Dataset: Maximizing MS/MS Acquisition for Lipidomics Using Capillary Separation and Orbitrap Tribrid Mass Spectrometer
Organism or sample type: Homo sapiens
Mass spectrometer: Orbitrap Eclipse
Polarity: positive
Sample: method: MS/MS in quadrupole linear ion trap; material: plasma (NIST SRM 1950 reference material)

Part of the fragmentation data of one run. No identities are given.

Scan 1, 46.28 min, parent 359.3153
54.930; 9% | 56.989; 6% | 71.042; 4% | 82.999; 3% | 85.009; 4% |
94.925; 2% | 97.022; 2% | 99.066; 100% | 100.052; 35% | 225.174; 2% |
226.192; 6% | 269.064; 4% | 270.196; 15% | 341.251; 7%

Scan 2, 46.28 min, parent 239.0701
44.948; 54% | 54.960; 9% | 57.081; 36% | 58.947; 10% | 67.066; 7% |
69.082; 19% | 73.014; 38% | 81.035; 14% | 83.095; 7% | 89.108; 34% |
91.084; 57% | 93.068; 13% | 97.078; 15% | 105.024; 38% | 109.100; 13% |
119.152; 10% | 121.137; 13% | 123.011; 26% | 133.070; 22% | 137.106; 8% |
145.912; 9% | 152.978; 8% | 161.196; 9% | 162.951; 10% | 165.104; 10% |
183.094; 13% | 197.107; 9% | 221.185; 100%

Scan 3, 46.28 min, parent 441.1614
57.015; 6% | 58.982; 36% | 60.015; 21% | 80.983; 5% | 88.069; 100% |
98.955; 98% | 100.044; 31% | 100.933; 7% | 102.033; 28% | 114.857; 6% |
117.081; 11% | 122.990; 5% | 143.111; 5% | 158.891; 8% | 187.003; 8% |
285.079; 6% | 352.043; 13% | 352.987; 32% | 355.956; 8% | 357.971; 16% |
371.148; 7% | 371.875; 90% | 382.026; 4% | 399.681; 11% | 400.020; 9% |
400.350; 12% | 403.412; 5% | 424.232; 9%

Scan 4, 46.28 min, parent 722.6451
74.051; 100% | 88.118; 32% | 88.942; 7% | 146.830; 12% | 149.016; 4% |
153.876; 6% | 184.153; 35% | 253.071; 4% | 297.803; 5% | 361.217; 4% |
425.108; 5% | 447.519; 5% | 456.916; 6% | 469.560; 6% | 482.212; 7% |
528.932; 5% | 529.701; 9% | 532.894; 6% | 554.200; 6% | 598.481; 33% |
602.382; 6% | 607.608; 13% | 612.960; 8% | 620.471; 6% | 621.934; 6% |
662.847; 6% | 663.463; 5% | 686.650; 6%

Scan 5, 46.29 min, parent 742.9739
183.939; 12% | 355.716; 16% | 383.709; 15% | 398.772; 20% | 411.977; 20% |
426.791; 37% | 427.708; 9% | 441.015; 15% | 441.815; 15% | 453.671; 21% |
453.988; 11% | 467.750; 14% | 468.667; 29% | 469.358; 9% | 482.946; 13% |
483.982; 11% | 495.411; 9% | 495.848; 40% | 509.871; 11% | 510.819; 82% |
524.908; 14% | 537.969; 100% | 561.048; 11% | 577.580; 21% | 577.943; 18% |
619.685; 71% | 620.033; 44% | 700.852; 11%

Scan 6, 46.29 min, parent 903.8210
81.065; 4% | 83.101; 5% | 84.992; 3% | 95.100; 7% | 109.001; 3% |
111.129; 10% | 121.138; 5% | 123.090; 3% | 135.061; 2% | 184.041; 2% |
263.068; 3% | 265.012; 5% | 266.246; 4% | 294.007; 3% | 309.088; 3% |
339.261; 4% | 474.348; 3% | 600.458; 4% | 601.593; 6% | 602.464; 18% |
603.609; 39% | 604.097; 10% | 604.588; 100% | 605.569; 9% | 605.944; 2% |
606.328; 7% | 606.672; 7% | 679.954; 2%

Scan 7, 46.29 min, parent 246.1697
54.950; 17% | 68.001; 4% | 68.929; 52% | 70.932; 4% | 73.002; 10% |
83.027; 12% | 87.046; 4% | 95.022; 6% | 97.049; 11% | 98.950; 5% |
105.015; 7% | 109.139; 10% | 111.096; 5% | 112.103; 5% | 115.127; 100% |
119.041; 5% | 121.050; 5% | 126.946; 4% | 129.024; 6% | 143.028; 4% |
147.126; 9% | 162.033; 28% | 163.203; 4% | 172.147; 6% | 183.042; 4% |
190.108; 5% | 228.094; 6% | 246.169; 44%

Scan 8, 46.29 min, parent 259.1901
54.989; 54% | 56.920; 44% | 67.040; 19% | 68.984; 19% | 80.983; 43% |
82.970; 29% | 93.041; 22% | 95.051; 55% | 99.053; 24% | 101.057; 23% |
107.009; 26% | 109.008; 20% | 111.047; 35% | 121.097; 20% | 123.038; 100% |
129.120; 47% | 133.120; 31% | 135.123; 32% | 147.011; 56% | 157.091; 17% |
163.031; 18% | 175.050; 46% | 185.096; 31% | 199.115; 29% | 203.000; 27% |
217.159; 42% | 231.070; 26% | 241.164; 33%

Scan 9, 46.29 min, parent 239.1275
44.933; 50% | 54.972; 9% | 56.978; 40% | 58.964; 17% | 67.038; 8% |
69.021; 15% | 73.074; 28% | 81.067; 11% | 84.999; 12% | 89.057; 41% |
91.013; 64% | 94.989; 15% | 97.062; 10% | 102.062; 17% | 105.074; 44% |
108.964; 21% | 123.080; 10% | 133.069; 22% | 136.979; 10% | 142.814; 7% |
148.980; 8% | 165.170; 12% | 169.001; 8% | 179.190; 9% | 183.095; 13% |
197.213; 8% | 211.077; 10% | 221.144; 100%

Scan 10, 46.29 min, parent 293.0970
56.968; 14% | 58.923; 11% | 82.972; 3% | 85.106; 5% | 93.035; 3% |
97.066; 8% | 101.047; 100% | 109.050; 4% | 121.040; 5% | 123.109; 81% |
135.090; 9% | 139.107; 5% | 140.988; 3% | 148.942; 28% | 162.974; 8% |
164.979; 4% | 167.052; 3% | 173.078; 5% | 177.094; 5% | 181.080; 10% |
193.221; 3% | 197.052; 7% | 201.189; 4% | 205.190; 4% | 237.138; 7% |
247.201; 7% | 257.078; 4% | 275.123; 8%

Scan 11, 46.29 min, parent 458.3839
73.998; 43% | 86.104; 7% | 120.981; 12% | 127.056; 87% | 134.905; 13% |
138.834; 10% | 148.104; 11% | 153.148; 18% | 156.985; 12% | 162.186; 12% |
162.874; 8% | 165.115; 16% | 181.063; 42% | 185.118; 24% | 195.234; 7% |
199.228; 20% | 202.130; 11% | 203.099; 28% | 286.202; 9% | 304.929; 13% |
308.237; 100% | 315.056; 12% | 323.115; 8% | 352.952; 8% | 356.809; 11% |
358.668; 11% | 380.051; 8% | 406.172; 15%

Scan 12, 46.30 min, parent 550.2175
221.057; 4% | 222.136; 5% | 222.980; 4% | 224.206; 5% | 225.012; 3% |
226.965; 3% | 239.159; 4% | 240.125; 7% | 241.067; 8% | 242.074; 2% |
296.075; 2% | 298.083; 2% | 300.165; 5% | 356.013; 3% | 356.802; 35% |
383.822; 4% | 384.765; 100% | 398.893; 2% | 426.785; 57% | 468.863; 42% |
510.951; 16%

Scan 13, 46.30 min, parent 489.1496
72.980; 33% | 74.047; 78% | 88.097; 13% | 105.057; 90% | 118.982; 28% |
120.025; 11% | 123.150; 72% | 148.992; 23% | 166.209; 14% | 166.885; 16% |
167.188; 25% | 195.213; 10% | 249.128; 15% | 265.263; 13% | 319.148; 15% |
348.033; 12% | 376.870; 12% | 393.095; 20% | 401.002; 46% | 403.128; 11% |
407.381; 10% | 411.121; 100% | 418.874; 82% | 419.185; 29% | 444.060; 12% |
447.057; 18% | 460.754; 14% | 471.189; 32%

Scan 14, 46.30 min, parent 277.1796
57.057; 79% | 58.069; 30% | 69.047; 13% | 70.942; 15% | 89.094; 10% |
109.116; 20% | 133.083; 11% | 137.094; 19% | 138.022; 11% | 146.947; 11% |
148.002; 24% | 154.942; 11% | 159.092; 10% | 160.154; 10% | 162.941; 27% |
179.846; 16% | 184.958; 11% | 189.982; 13% | 191.944; 10% | 194.079; 9% |
202.211; 13% | 203.009; 15% | 205.175; 28% | 217.956; 23% | 219.228; 11% |
222.057; 100% | 236.093; 72% | 260.203; 18%

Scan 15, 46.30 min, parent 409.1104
56.971; 9% | 69.016; 7% | 70.981; 11% | 83.062; 7% | 85.041; 6% |
97.095; 11% | 100.919; 15% | 131.029; 6% | 147.108; 7% | 150.880; 6% |
175.171; 10% | 177.166; 6% | 179.102; 9% | 225.157; 6% | 228.755; 38% |
229.132; 77% | 230.881; 12% | 247.102; 7% | 271.051; 100% | 332.920; 8% |
336.714; 6% | 352.949; 21% | 356.799; 8% | 359.338; 6% | 363.313; 10% |
381.023; 9% | 382.775; 6% | 391.233; 8%

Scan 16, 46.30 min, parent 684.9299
149.136; 11% | 167.057; 14% | 174.997; 15% | 221.147; 21% | 233.184; 12% |
239.108; 41% | 240.149; 13% | 285.125; 36% | 300.040; 19% | 354.952; 27% |
356.086; 67% | 359.103; 100% | 360.158; 71% | 377.450; 11% | 429.018; 31% |
430.102; 77% | 474.984; 14% | 475.922; 12% | 476.761; 21% | 489.746; 12% |
492.927; 12% | 508.782; 14% | 511.728; 14% | 516.949; 12% | 518.981; 12% |
532.836; 14% | 552.920; 37% | 620.731; 19%

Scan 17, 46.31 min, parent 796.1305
86.057; 6% | 101.853; 6% | 183.962; 67% | 372.704; 6% | 410.244; 5% |
412.276; 8% | 426.873; 18% | 469.726; 6% | 480.699; 7% | 481.260; 8% |
484.927; 6% | 511.001; 10% | 521.395; 10% | 524.603; 7% | 525.874; 31% |
542.477; 12% | 552.632; 36% | 553.028; 100% | 557.712; 11% | 584.946; 68% |
592.802; 7% | 611.355; 7% | 613.502; 11% | 634.746; 11% | 657.343; 9% |
736.194; 9% | 742.496; 6% | 756.674; 10%

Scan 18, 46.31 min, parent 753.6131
86.095; 4% | 125.011; 3% | 183.997; 100% | 185.010; 26% | 186.087; 11% |
570.632; 4%

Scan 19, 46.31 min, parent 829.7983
81.076; 4% | 86.011; 3% | 183.988; 18% | 272.314; 3% | 523.473; 28% |
523.843; 2% | 570.596; 100%

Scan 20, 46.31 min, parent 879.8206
80.962; 7% | 95.052; 7% | 111.034; 5% | 121.028; 6% | 123.070; 7% |
137.011; 5% | 184.100; 46% | 185.091; 5% | 265.026; 5% | 266.081; 5% |
267.243; 9% | 575.540; 6% | 577.576; 39% | 578.524; 100% | 579.445; 60% |
580.522; 100% | 581.399; 5% | 599.619; 13% | 601.656; 11% | 604.501; 12% |
605.712; 32% | 606.609; 90% | 608.496; 4% | 623.122; 6% | 623.520; 4% |
627.183; 4% | 634.383; 4% | 802.458; 6%

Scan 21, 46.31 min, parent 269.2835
54.986; 35% | 56.986; 10% | 68.986; 6% | 81.030; 6% | 83.042; 7% |
95.068; 3% | 97.120; 6% | 99.007; 100% | 125.071; 3% | 135.054; 2% |
195.069; 3% | 199.078; 3% | 213.172; 2% | 227.132; 2%

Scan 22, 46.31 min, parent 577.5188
66.985; 30% | 68.972; 30% | 71.076; 33% | 81.103; 37% | 82.971; 58% |
84.929; 29% | 93.016; 6% | 95.109; 100% | 97.081; 47% | 102.099; 12% |
107.140; 6% | 109.112; 60% | 111.054; 13% | 121.078; 22% | 123.052; 19% |
125.160; 8% | 135.044; 26% | 137.097; 17% | 149.170; 14% | 151.074; 10% |
162.969; 9% | 165.131; 7% | 202.020; 8% | 218.961; 7% | 221.160; 7% |
239.219; 34% | 247.250; 10% | 265.271; 62%

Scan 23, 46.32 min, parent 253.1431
57.059; 70% | 59.006; 16% | 68.978; 36% | 81.083; 23% | 83.040; 20% |
85.095; 25% | 97.070; 21% | 98.963; 79% | 104.966; 16% | 107.057; 28% |
109.111; 37% | 111.096; 15% | 119.129; 17% | 123.042; 46% | 135.152; 15% |
137.066; 23% | 140.974; 70% | 147.087; 20% | 151.036; 23% | 154.939; 16% |
169.008; 24% | 179.168; 37% | 193.233; 18% | 197.074; 100% | 211.084; 14% |
228.912; 34% | 235.042; 34% | 235.991; 19%

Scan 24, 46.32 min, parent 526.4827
82.902; 7% | 85.098; 11% | 87.082; 12% | 88.994; 15% | 100.038; 100% |
102.114; 53% | 133.074; 36% | 184.016; 8% | 201.777; 7% | 203.073; 6% |
264.749; 6% | 283.988; 8% | 325.830; 6% | 327.211; 17% | 356.742; 13% |
360.954; 5% | 376.040; 13% | 384.411; 6% | 385.094; 13% | 399.986; 8% |
400.374; 18% | 400.817; 31% | 442.817; 10% | 445.796; 9% | 473.421; 7% |
476.277; 14% | 508.157; 6% | 509.490; 13%

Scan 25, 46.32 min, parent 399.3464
54.916; 6% | 56.956; 21% | 58.023; 5% | 74.041; 5% | 83.010; 8% |
84.976; 5% | 88.015; 100% | 101.010; 8% | 102.084; 10% | 111.045; 8% |
128.997; 9% | 137.046; 5% | 143.011; 7% | 147.085; 5% | 165.035; 7% |
192.971; 5% | 199.056; 12% | 200.051; 8% | 221.010; 7% | 239.065; 6% |
249.133; 24% | 267.164; 35% | 277.174; 33% | 295.145; 12% | 356.793; 42% |
358.207; 4% | 358.799; 26% | 372.815; 37%

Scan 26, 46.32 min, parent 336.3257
57.013; 71% | 59.951; 43% | 69.064; 43% | 73.952; 25% | 80.936; 51% |
83.077; 58% | 85.096; 55% | 89.052; 80% | 95.102; 100% | 97.055; 48% |
101.952; 40% | 105.100; 27% | 109.036; 51% | 123.113; 89% | 128.090; 30% |
137.030; 25% | 148.984; 29% | 151.040; 30% | 163.048; 25% | 177.061; 32% |
180.161; 26% | 201.919; 38% | 273.179; 26% | 276.123; 24% | 277.317; 24% |
301.265; 61% | 318.962; 32% | 319.353; 63%

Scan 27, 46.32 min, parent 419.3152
56.909; 36% | 71.088; 63% | 72.031; 14% | 85.042; 34% | 86.046; 18% |
95.053; 7% | 102.060; 10% | 109.044; 11% | 120.030; 10% | 121.030; 5% |
134.978; 9% | 145.026; 7% | 148.961; 40% | 150.094; 19% | 159.136; 9% |
171.111; 100% | 172.128; 68% | 199.082; 6% | 202.085; 8% | 239.078; 11% |
245.243; 7% | 277.131; 6% | 285.021; 11% | 332.887; 6% | 336.898; 8% |
345.215; 9% | 361.073; 10% | 403.216; 14%

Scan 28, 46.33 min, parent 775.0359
102.079; 7% | 225.044; 8% | 314.349; 74% | 315.327; 100% | 315.772; 10% |
383.762; 25% | 398.726; 9% | 399.736; 8% | 425.655; 8% | 426.021; 10% |
439.674; 7% | 440.682; 8% | 466.819; 7% | 467.746; 7% | 468.101; 16% |
482.954; 11% | 509.890; 35% | 513.830; 39% | 525.906; 8% | 541.861; 35% |
552.132; 7% | 562.932; 7% | 577.992; 33% | 590.913; 16% | 604.978; 11% |
605.318; 8% | 714.765; 14% | 715.073; 25%

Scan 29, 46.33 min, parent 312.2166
56.948; 92% | 72.970; 27% | 90.989; 17% | 95.019; 8% | 121.002; 13% |
122.997; 14% | 133.010; 9% | 137.097; 12% | 147.031; 14% | 149.088; 30% |
151.041; 16% | 161.025; 9% | 165.008; 21% | 175.115; 8% | 179.002; 12% |
189.076; 11% | 193.078; 12% | 197.151; 10% | 220.961; 43% | 222.032; 62% |
225.013; 18% | 226.012; 43% | 231.175; 12% | 239.122; 49% | 240.072; 100% |
249.134; 84% | 267.059; 22% | 277.197; 19%

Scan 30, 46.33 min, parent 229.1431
54.941; 20% | 57.013; 10% | 67.050; 5% | 69.029; 28% | 70.073; 4% |
72.922; 5% | 81.068; 4% | 83.046; 8% | 85.101; 3% | 88.053; 19% |
95.075; 12% | 97.080; 7% | 99.068; 6% | 100.088; 100% | 101.109; 5% |
104.987; 14% | 108.085; 9% | 109.063; 6% | 111.023; 7% | 114.091; 19% |
115.064; 18% | 123.049; 4% | 141.135; 4% | 147.059; 5% | 151.083; 13% |
171.176; 3% | 201.028; 3% | 211.060; 4%

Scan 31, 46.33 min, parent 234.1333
54.964; 21% | 57.007; 10% | 57.986; 4% | 68.938; 3% | 71.049; 12% |
83.072; 18% | 85.004; 3% | 88.991; 12% | 93.055; 6% | 97.083; 4% |
99.000; 4% | 100.123; 3% | 101.022; 19% | 111.083; 67% | 116.120; 4% |
116.918; 5% | 128.988; 12% | 145.924; 3% | 147.110; 11% | 148.165; 4% |
155.040; 81% | 173.088; 100% | 176.990; 4% | 178.166; 4% | 192.167; 3% |
199.091; 14% | 206.020; 7% | 217.089; 78%

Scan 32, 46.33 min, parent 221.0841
44.924; 7% | 57.033; 6% | 59.057; 3% | 69.001; 2% | 72.952; 18% |
73.947; 3% | 74.982; 8% | 81.062; 3% | 83.050; 2% | 90.997; 18% |
92.126; 2% | 92.999; 13% | 95.099; 4% | 107.089; 3% | 111.072; 3% |
121.102; 4% | 123.110; 2% | 135.122; 3% | 139.077; 3% | 147.125; 2% |
148.981; 100% | 177.024; 6% | 181.071; 3% | 205.107; 3% | 209.027; 6%

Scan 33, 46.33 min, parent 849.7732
81.018; 13% | 82.022; 6% | 83.078; 15% | 97.047; 12% | 135.126; 13% |
137.048; 12% | 149.123; 7% | 184.116; 30% | 193.208; 7% | 237.264; 6% |
266.167; 9% | 315.074; 6% | 549.540; 48% | 550.498; 91% | 551.434; 12% |
552.572; 31% | 574.867; 8% | 575.483; 49% | 575.785; 19% | 576.203; 13% |
576.535; 100% | 576.964; 11% | 577.522; 32% | 578.542; 44% | 589.406; 7% |
590.663; 8% | 604.489; 16% | 831.183; 7%

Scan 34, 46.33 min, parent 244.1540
54.957; 82% | 56.974; 4% | 72.941; 34% | 83.103; 100% | 96.097; 2% |
97.948; 3% | 112.086; 4% | 113.892; 3% | 114.966; 2% | 128.035; 2% |
130.044; 3% | 131.888; 3% | 142.000; 3% | 152.911; 3% | 157.941; 3% |
160.103; 8% | 163.049; 5% | 184.196; 3% | 187.939; 3% | 198.004; 3% |
215.944; 7% | 226.078; 8%

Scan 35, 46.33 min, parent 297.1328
54.922; 26% | 57.017; 27% | 69.029; 10% | 71.052; 13% | 73.020; 20% |
75.066; 7% | 81.024; 10% | 83.024; 5% | 85.053; 6% | 87.016; 4% |
91.049; 21% | 94.995; 6% | 97.030; 11% | 109.126; 7% | 111.030; 6% |
135.131; 5% | 139.157; 4% | 199.098; 5% | 225.089; 34% | 226.108; 11% |
226.999; 100% | 228.259; 4% | 229.010; 13% | 241.109; 4% | 264.978; 6% |
279.212; 7% | 281.139; 9% | 282.959; 15%

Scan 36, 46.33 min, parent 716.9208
357.927; 23% | 384.671; 31% | 385.715; 82% | 399.861; 20% | 400.812; 36% |
401.721; 28% | 427.703; 75% | 428.203; 22% | 441.731; 34% | 442.750; 50% |
468.798; 15% | 469.880; 100% | 482.907; 18% | 484.881; 48% | 494.787; 22% |
496.762; 16% | 511.003; 21% | 511.914; 84% | 515.810; 32% | 522.786; 29% |
523.809; 15% | 543.876; 38% | 550.757; 17% | 564.805; 23% | 565.113; 26% |
579.949; 92% | 593.016; 19% | 606.986; 52%

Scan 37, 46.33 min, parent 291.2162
56.962; 54% | 58.965; 15% | 81.041; 15% | 88.957; 8% | 95.050; 13% |
97.045; 10% | 101.132; 22% | 105.020; 33% | 107.061; 9% | 109.024; 23% |
113.032; 10% | 121.001; 100% | 123.013; 25% | 147.013; 9% | 151.189; 14% |
161.041; 7% | 163.200; 9% | 179.086; 21% | 196.909; 31% | 203.121; 13% |
207.098; 14% | 213.113; 9% | 217.100; 9% | 231.105; 12% | 235.142; 7% |
245.310; 15% | 249.025; 8% | 273.178; 10%

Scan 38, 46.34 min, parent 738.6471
102.094; 5% | 184.018; 100% | 185.092; 16% | 430.780; 2% | 486.062; 3% |
492.892; 2% | 534.933; 5% | 616.845; 6%

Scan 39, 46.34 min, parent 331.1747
54.936; 3% | 56.954; 15% | 69.074; 9% | 71.015; 8% | 73.035; 4% |
83.023; 10% | 87.084; 3% | 91.021; 20% | 95.108; 11% | 96.926; 4% |
98.963; 100% | 108.058; 6% | 108.907; 3% | 111.079; 5% | 121.087; 6% |
139.946; 4% | 148.914; 7% | 177.034; 6% | 195.237; 3% | 224.098; 4% |
229.139; 4% | 238.197; 4% | 241.110; 4% | 242.220; 6% | 257.315; 6% |
270.878; 4% | 275.052; 4% | 313.057; 8%

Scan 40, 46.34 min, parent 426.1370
56.927; 4% | 58.938; 3% | 69.089; 2% | 71.025; 3% | 82.898; 3% |
85.055; 5% | 99.957; 4% | 101.073; 19% | 102.132; 8% | 123.132; 6% |
184.041; 3% | 202.130; 4% | 203.118; 4% | 229.035; 12% | 270.891; 7% |
271.242; 5% | 283.056; 2% | 321.026; 2% | 322.069; 2% | 325.989; 5% |
348.925; 5% | 354.683; 6% | 355.171; 2% | 355.842; 100% | 383.736; 37% |
384.297; 4% | 390.225; 2% | 397.882; 4%

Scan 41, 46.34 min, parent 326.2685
57.006; 20% | 58.951; 83% | 68.988; 8% | 69.970; 6% | 70.969; 26% |
73.995; 6% | 85.048; 17% | 86.964; 9% | 88.022; 28% | 89.093; 18% |
95.031; 11% | 97.049; 11% | 102.092; 6% | 117.008; 17% | 121.112; 21% |
165.010; 5% | 169.879; 6% | 175.160; 11% | 181.927; 7% | 183.072; 15% |
193.055; 7% | 241.907; 100% | 263.213; 6% | 266.196; 10% | 268.224; 6% |
284.069; 8% | 308.137; 9% | 309.235; 9%

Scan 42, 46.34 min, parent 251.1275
56.991; 14% | 58.959; 100% | 81.027; 3% | 83.053; 2% | 95.096; 11% |
98.921; 23% | 104.959; 5% | 109.086; 4% | 117.089; 3% | 120.063; 10% |
135.048; 4% | 147.153; 2% | 149.026; 30% | 153.068; 7% | 163.072; 2% |
175.058; 4% | 177.137; 3% | 191.110; 5% | 195.110; 3% | 205.040; 3% |
215.206; 3% | 233.115; 17%

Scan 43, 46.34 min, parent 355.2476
56.985; 30% | 69.063; 14% | 70.940; 8% | 73.000; 48% | 74.052; 18% |
74.972; 5% | 83.063; 8% | 88.086; 10% | 91.038; 52% | 92.089; 11% |
97.122; 5% | 102.011; 12% | 112.021; 6% | 153.024; 6% | 160.937; 6% |
165.925; 5% | 177.148; 11% | 202.209; 7% | 227.053; 7% | 249.183; 12% |
250.194; 11% | 255.187; 6% | 268.188; 12% | 268.793; 5% | 269.822; 7% |
278.144; 6% | 285.027; 32% | 285.922; 100%

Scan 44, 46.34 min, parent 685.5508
69.937; 3% | 72.962; 3% | 85.102; 5% | 148.921; 4% | 155.159; 3% |
167.049; 5% | 167.991; 5% | 240.064; 6% | 286.031; 3% | 299.142; 4% |
299.970; 5% | 341.362; 3% | 355.731; 6% | 356.052; 9% | 359.078; 8% |
360.018; 22% | 369.274; 6% | 429.180; 8% | 429.967; 16% | 479.419; 3% |
519.949; 3% | 531.070; 3% | 533.957; 3% | 564.281; 6% | 570.210; 7% |
570.579; 100% | 619.375; 4% | 667.731; 4%

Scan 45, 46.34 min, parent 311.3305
54.948; 2% | 56.957; 12% | 69.002; 4% | 71.088; 5% | 73.011; 17% |
83.108; 7% | 85.056; 4% | 91.049; 15% | 95.041; 2% | 101.002; 3% |
109.083; 2% | 111.098; 3% | 161.092; 2% | 209.044; 3% | 221.016; 72% |
225.025; 37% | 227.018; 7% | 238.282; 3% | 239.010; 100% | 293.179; 3%

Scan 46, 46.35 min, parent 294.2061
56.938; 26% | 58.954; 8% | 82.991; 5% | 100.966; 13% | 102.016; 13% |
119.894; 3% | 121.161; 4% | 123.021; 11% | 124.003; 10% | 157.072; 6% |
161.077; 44% | 164.075; 4% | 164.970; 14% | 171.119; 7% | 174.978; 12% |
177.114; 3% | 178.931; 7% | 197.913; 4% | 203.066; 40% | 206.098; 4% |
221.074; 100% | 232.981; 7% | 234.013; 10% | 238.244; 7% | 249.100; 9% |
251.858; 4% | 252.191; 7% | 277.041; 5%

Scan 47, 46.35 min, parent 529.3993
71.896; 3% | 102.104; 100% | 103.073; 33% | 104.123; 87% | 177.946; 2% |
184.046; 99% | 202.065; 2% | 258.033; 4% | 282.986; 2% | 314.092; 2% |
343.080; 2% | 346.402; 6% | 375.210; 2% | 406.233; 2% | 411.106; 3% |
511.385; 22%

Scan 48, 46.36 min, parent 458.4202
71.016; 12% | 74.053; 8% | 80.973; 6% | 86.981; 9% | 88.006; 100% |
89.049; 5% | 100.069; 6% | 102.072; 39% | 103.018; 6% | 105.089; 6% |
109.086; 5% | 127.171; 62% | 128.075; 5% | 152.937; 8% | 184.137; 7% |
185.110; 7% | 199.125; 25% | 203.114; 28% | 308.268; 65% | 309.122; 6% |
315.270; 7% | 352.165; 8% | 358.904; 9% | 385.021; 9% | 399.295; 7% |
402.284; 8% | 413.016; 5% | 440.332; 7%

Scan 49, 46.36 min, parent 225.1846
54.920; 100% | 56.919; 3% | 68.938; 4% | 79.009; 12% | 81.028; 37% |
95.083; 4% | 99.034; 3% | 105.033; 34% | 109.145; 2% | 123.155; 2% |
137.151; 3% | 147.059; 4% | 209.026; 3%

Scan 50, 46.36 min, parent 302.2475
56.993; 6% | 68.937; 3% | 80.962; 2% | 99.072; 100% | 102.066; 5% |
105.105; 3% | 141.115; 7% | 163.097; 3% | 168.948; 2% | 213.137; 17% |
256.186; 3%

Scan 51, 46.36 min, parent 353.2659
54.906; 13% | 56.955; 37% | 58.938; 17% | 69.074; 18% | 71.074; 33% |
81.038; 16% | 83.082; 28% | 85.051; 16% | 95.079; 24% | 98.993; 100% |
100.009; 43% | 101.103; 19% | 111.014; 22% | 120.999; 12% | 123.097; 25% |
158.914; 12% | 177.066; 17% | 209.151; 18% | 216.767; 12% | 229.790; 11% |
230.133; 11% | 233.117; 31% | 237.217; 16% | 247.114; 17% | 283.273; 14% |
293.146; 15% | 317.175; 12% | 335.271; 22%
